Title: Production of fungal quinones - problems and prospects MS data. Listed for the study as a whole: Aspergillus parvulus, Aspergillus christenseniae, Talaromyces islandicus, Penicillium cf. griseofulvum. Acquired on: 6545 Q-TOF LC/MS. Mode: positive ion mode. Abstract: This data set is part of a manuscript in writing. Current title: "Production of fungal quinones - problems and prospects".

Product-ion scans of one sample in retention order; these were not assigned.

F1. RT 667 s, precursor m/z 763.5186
main peaks [15-100%] | 60.0439; 101.0702
other peaks [0-15%] | 59.0598; 102.0902

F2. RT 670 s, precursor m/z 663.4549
main peaks [15-100%] | 383.1397; 439.2036; 495.2654
other peaks [0-15%] | 57.0692; 327.0781; 440.2070; 496.2696; 551.3280

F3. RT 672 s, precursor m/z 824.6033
main peaks [15-100%] | 60.0441; 101.0701; 102.0904

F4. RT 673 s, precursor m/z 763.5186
main peaks [15-100%] | 101.0702; 763.5159
other peaks [0-15%] | 60.0438; 102.0903

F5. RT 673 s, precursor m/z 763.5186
main peaks [15-100%] | 101.0700
other peaks [0-15%] | 59.0598; 60.0439; 102.0902

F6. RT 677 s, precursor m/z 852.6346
main peaks [15-100%] | 60.0438; 102.0903; 852.6311
other peaks [0-15%] | 101.0698

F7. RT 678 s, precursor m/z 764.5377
main peaks [15-100%] | 60.0440; 101.0710; 102.0901; 764.5345
other peaks [0-15%] | 407.4144

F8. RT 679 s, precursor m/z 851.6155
main peaks [15-100%] | 60.0441; 101.0701; 102.0901
other peaks [0-15%] | 59.0605

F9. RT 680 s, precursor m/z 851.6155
main peaks [15-100%] | 60.0440; 101.0701; 102.0905; 851.6113

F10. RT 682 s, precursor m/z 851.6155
main peaks [15-100%] | 59.0596; 60.0439; 101.0698; 102.0900

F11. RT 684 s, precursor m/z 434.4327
main peaks [15-100%] | 130.1579; 186.2208
other peaks [0-15%] | 74.0961

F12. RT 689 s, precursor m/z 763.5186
main peaks [15-100%] | 101.0702; 763.5145
other peaks [0-15%] | 59.0597; 102.0896

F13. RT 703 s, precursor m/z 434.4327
main peaks [15-100%] | 57.0689; 130.1570; 186.2208
other peaks [0-15%] | 74.0948; 186.9082

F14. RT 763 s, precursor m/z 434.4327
main peaks [15-100%] | 57.0692; 130.1586; 186.2210
other peaks [0-15%] | 41.0380

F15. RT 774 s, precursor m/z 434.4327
main peaks [15-100%] | 186.2215
other peaks [0-15%] | 57.0691; 74.0944; 130.1583

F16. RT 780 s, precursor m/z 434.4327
main peaks [15-100%] | 130.1573; 186.2209
other peaks [0-15%] | 74.0941
